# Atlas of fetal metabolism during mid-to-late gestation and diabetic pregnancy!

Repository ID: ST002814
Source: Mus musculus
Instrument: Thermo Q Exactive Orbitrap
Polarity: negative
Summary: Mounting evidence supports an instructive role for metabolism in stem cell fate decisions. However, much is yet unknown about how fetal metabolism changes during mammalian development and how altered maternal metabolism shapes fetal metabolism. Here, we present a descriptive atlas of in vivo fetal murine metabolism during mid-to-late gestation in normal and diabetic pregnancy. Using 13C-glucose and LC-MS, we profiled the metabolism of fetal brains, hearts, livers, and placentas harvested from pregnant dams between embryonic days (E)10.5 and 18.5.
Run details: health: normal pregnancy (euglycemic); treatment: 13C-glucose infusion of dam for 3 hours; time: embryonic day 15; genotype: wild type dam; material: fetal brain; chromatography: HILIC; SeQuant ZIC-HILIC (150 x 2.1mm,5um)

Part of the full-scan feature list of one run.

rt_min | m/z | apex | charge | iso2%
4.58 | 265.1101 | 2.6e4 | - | -
4.58 | 300.1174 | 2.6e4 | - | -
4.58 | 266.1133 | 2.5e4 | - | -
4.58 | 444.1948 | 2.4e4 | - | -
4.58 | 182.9807 | 2.1e4 | - | -
4.58 | 166.0639 | 2.0e4 | - | -
4.58 | 220.0066 | 1.7e4 | - | -
4.58 | 144.1090 | 1.4e4 | - | -
4.58 | 328.1526 | 1.3e4 | - | -
4.63 | 176.0542 | 2.1e5 | 1 | -
4.63 | 130.0691 | 2.0e5 | - | -
4.63 | 158.1163 | 1.6e5 | 1 | 15
4.63 | 236.0026 | 1.2e5 | - | -
4.63 | 130.0810 | 1.1e5 | - | -
4.63 | 281.0967 | 1.1e5 | - | -
4.63 | 270.0996 | 7.5e4 | - | -
4.63 | 131.0822 | 7.0e4 | - | -
4.63 | 130.1043 | 6.5e4 | - | -
4.63 | 130.0732 | 6.0e4 | - | -
4.63 | 273.0742 | 4.5e4 | - | -
4.63 | 399.0768 | 3.2e4 | - | -
4.63 | 220.1169 | 3.1e4 | - | -
4.63 | 131.0432 | 3.1e4 | - | -
4.63 | 150.0150 | 3.0e4 | - | -
4.63 | 182.9447 | 2.9e4 | - | -
4.63 | 386.1174 | 2.9e4 | - | -
4.63 | 130.0454 | 2.7e4 | - | -
4.63 | 301.9980 | 2.6e4 | - | -
4.63 | 201.1109 | 2.6e4 | - | -
4.63 | 182.9496 | 2.5e4 | - | -
4.63 | 286.0884 | 1.7e4 | - | -
4.63 | 151.0386 | 1.4e4 | - | -
4.68 | 202.1062 | 1.8e5 | - | -
4.68 | 130.0953 | 9.0e4 | - | -
4.68 | 130.0751 | 7.0e4 | - | -
4.68 | 144.9732 | 6.4e4 | - | -
4.68 | 280.0837 | 4.7e4 | - | -
4.68 | 136.0052 | 4.2e4 | - | -
4.68 | 339.1201 | 2.7e4 | - | -
4.68 | 128.0175 | 2.6e4 | - | -
4.68 | 151.9857 | 2.6e4 | - | -
4.68 | 142.9939 | 2.3e4 | - | -
4.68 | 253.0292 | 2.3e4 | - | -
4.68 | 264.0717 | 2.3e4 | - | -
4.68 | 166.0593 | 2.1e4 | - | -
4.68 | 185.0908 | 2.1e4 | - | -
4.68 | 246.1073 | 1.9e4 | - | -
4.68 | 72.9913 | 1.4e4 | - | -
4.73 | 264.1068 | 1.4e5 | - | -
4.73 | 156.0109 | 1.1e5 | - | -
4.73 | 182.9867 | 9.2e4 | - | -
4.73 | 127.0491 | 5.0e4 | - | -
4.73 | 189.0858 | 4.7e4 | - | -
4.73 | 130.0765 | 4.4e4 | - | -
4.73 | 184.0958 | 4.1e4 | - | -
4.73 | 157.0143 | 4.1e4 | - | -
4.73 | 250.0659 | 3.7e4 | - | -
4.73 | 179.0643 | 3.1e4 | - | -
4.73 | 204.1130 | 2.8e4 | - | -
4.73 | 160.9470 | 1.8e4 | - | -
4.73 | 113.0246 | 1.6e4 | - | -
4.73 | 215.1017 | 1.6e4 | - | -
4.79 | 195.0422 | 2.2e5 | 1 | -
4.79 | 130.1004 | 1.4e5 | - | -
4.79 | 253.0478 | 8.8e4 | - | -
4.79 | 342.1198 | 5.3e4 | - | -
4.79 | 232.0238 | 4.3e4 | - | -
4.79 | 284.0799 | 4.2e4 | - | -
4.79 | 198.0524 | 3.9e4 | - | -
4.79 | 233.0191 | 2.9e4 | - | -
4.79 | 272.0165 | 2.4e4 | - | -
4.79 | 317.0979 | 2.3e4 | - | -
4.79 | 296.0711 | 2.2e4 | - | -
4.79 | 365.1535 | 1.5e4 | - | -
4.79 | 343.0604 | 1.5e4 | - | -
4.84 | 390.1122 | 2.0e5 | 1 | 108
4.84 | 188.0340 | 1.0e5 | - | -
4.84 | 322.0062 | 1.0e5 | - | -
4.84 | 146.0636 | 8.2e4 | - | -
4.84 | 116.9265 | 7.3e4 | - | -
4.84 | 148.0603 | 6.9e4 | - | -
4.84 | 319.0740 | 6.8e4 | - | -
4.84 | 390.1307 | 6.4e4 | - | -
4.84 | 148.0356 | 5.7e4 | - | -
4.84 | 244.0294 | 5.6e4 | - | -
4.84 | 148.0367 | 5.0e4 | - | -
4.84 | 130.0456 | 4.7e4 | - | -
4.84 | 337.0855 | 4.0e4 | - | -
4.84 | 388.0966 | 3.8e4 | - | -
4.84 | 82.0279 | 3.5e4 | - | -
4.84 | 265.1207 | 3.5e4 | - | -
4.84 | 168.0256 | 3.1e4 | - | -
4.84 | 194.9037 | 2.8e4 | - | -
4.84 | 359.1289 | 2.7e4 | - | -
4.84 | 209.0392 | 2.7e4 | - | -
4.84 | 283.1310 | 2.7e4 | - | -
4.84 | 231.0212 | 2.2e4 | - | -
4.84 | 137.0224 | 2.0e4 | - | -
4.84 | 325.1113 | 1.8e4 | - | -
4.84 | 134.0801 | 1.8e4 | - | -
4.84 | 234.0962 | 1.7e4 | - | -
4.89 | 74.0229 | 1.5e5 | - | -
4.89 | 98.0228 | 1.1e5 | - | -
4.89 | 100.0384 | 5.6e4 | - | -
4.89 | 104.0333 | 5.5e4 | - | -
4.89 | 293.0967 | 4.5e4 | - | -
4.89 | 139.0126 | 3.6e4 | - | -
4.89 | 182.0105 | 3.3e4 | - | -
4.89 | 147.0407 | 2.9e4 | - | -
4.89 | 357.1308 | 2.7e4 | - | -
4.89 | 418.1798 | 2.6e4 | - | -
4.89 | 266.0609 | 2.2e4 | - | -
4.89 | 170.0801 | 1.9e4 | - | -
4.89 | 322.0574 | 1.9e4 | - | -
4.89 | 185.0546 | 1.6e4 | - | -
4.94 | 192.0312 | 1.8e5 | 1 | -
4.94 | 140.9842 | 5.9e4 | - | -
4.94 | 406.1951 | 5.6e4 | - | -
4.94 | 148.0214 | 5.5e4 | - | -
4.94 | 171.0390 | 5.2e4 | - | -
4.94 | 126.9029 | 5.1e4 | - | -
4.94 | 210.0419 | 5.0e4 | - | -
4.94 | 209.0217 | 4.3e4 | - | -
4.94 | 134.0259 | 3.4e4 | - | -
4.94 | 374.1123 | 3.0e4 | - | -
4.94 | 153.0284 | 2.5e4 | - | -
4.94 | 220.0263 | 2.4e4 | - | -
4.94 | 219.0963 | 2.3e4 | - | -
4.94 | 84.0435 | 2.2e4 | - | -
4.94 | 145.0597 | 2.2e4 | - | -
4.94 | 172.0957 | 1.8e4 | - | -
4.94 | 240.1413 | 1.7e4 | - | -
4.94 | 269.2100 | 1.4e4 | - | -
4.94 | 336.8957 | 1.3e4 | - | -
4.94 | 172.0594 | 1.2e4 | - | -
4.99 | 320.1588 | 1.9e5 | 1 | -
4.99 | 176.0000 | 1.0e5 | - | -
4.99 | 369.0578 | 9.9e4 | - | -
4.99 | 320.0083 | 6.2e4 | - | -
4.99 | 146.0253 | 5.1e4 | - | -
4.99 | 206.0753 | 3.8e4 | - | -
4.99 | 524.2468 | 3.7e4 | - | -
4.99 | 124.9736 | 3.5e4 | - | -
4.99 | 199.0954 | 2.4e4 | - | -
4.99 | 372.1147 | 2.4e4 | - | -
4.99 | 216.0968 | 2.1e4 | - | -
4.99 | 288.0568 | 1.7e4 | - | -
5.05 | 414.1671 | 2.0e5 | 1 | -
5.05 | 429.1506 | 9.6e4 | - | -
5.05 | 182.0548 | 9.5e4 | - | -
5.05 | 182.9701 | 6.8e4 | - | -
5.05 | 407.1692 | 5.7e4 | - | -
5.05 | 116.0484 | 5.0e4 | - | -
5.05 | 336.0758 | 4.4e4 | - | -
5.05 | 230.1012 | 3.5e4 | - | -
5.05 | 241.0362 | 3.4e4 | - | -
5.05 | 392.1229 | 2.7e4 | - | -
5.05 | 436.1486 | 2.6e4 | - | -
5.05 | 204.0776 | 2.6e4 | - | -
5.05 | 125.9888 | 2.5e4 | - | -
5.05 | 185.0196 | 2.4e4 | - | -
5.05 | 168.0393 | 1.5e4 | - | -
5.10 | 259.1278 | 1.4e5 | 1 | -
5.10 | 155.0439 | 1.1e5 | - | -
5.10 | 225.0531 | 9.9e4 | - | -
5.10 | 99.0067 | 8.1e4 | - | -
5.10 | 346.0880 | 6.4e4 | - | -
5.10 | 180.0314 | 5.5e4 | - | -
5.10 | 298.9540 | 5.4e4 | - | -
5.10 | 203.1104 | 4.5e4 | - | -
5.10 | 265.0549 | 4.0e4 | - | -
5.10 | 404.1641 | 3.9e4 | - | -
5.10 | 320.0595 | 3.9e4 | - | -
5.10 | 125.0039 | 3.5e4 | - | -
5.10 | 203.0704 | 2.9e4 | - | -
5.10 | 299.0054 | 2.9e4 | - | -
5.10 | 316.1141 | 2.8e4 | - | -
5.10 | 142.0640 | 2.8e4 | - | -
5.10 | 340.1275 | 2.7e4 | - | -
5.10 | 350.1064 | 2.5e4 | - | -
5.10 | 367.1147 | 2.1e4 | - | -
5.10 | 329.1214 | 1.8e4 | - | -
5.10 | 146.9712 | 1.7e4 | - | -
5.10 | 114.9560 | 1.6e4 | - | -
5.10 | 457.1524 | 1.4e4 | - | -
5.15 | 425.1062 | 1.5e5 | 1 | -
5.15 | 199.0649 | 1.4e5 | - | -
5.15 | 389.0821 | 1.3e5 | - | -
5.15 | 338.0702 | 9.0e4 | - | -
5.15 | 315.0002 | 8.4e4 | - | -
5.15 | 403.1088 | 7.7e4 | - | -
5.15 | 199.0430 | 6.6e4 | - | -
5.15 | 347.0152 | 4.1e4 | - | -
5.15 | 433.1191 | 3.8e4 | - | -
5.15 | 242.0413 | 3.6e4 | - | -
5.15 | 302.0125 | 2.9e4 | - | -
5.15 | 392.0758 | 2.6e4 | - | -
5.15 | 467.1147 | 2.5e4 | - | -
5.15 | 158.0438 | 2.3e4 | - | -
5.20 | 390.0772 | 1.3e5 | - | -
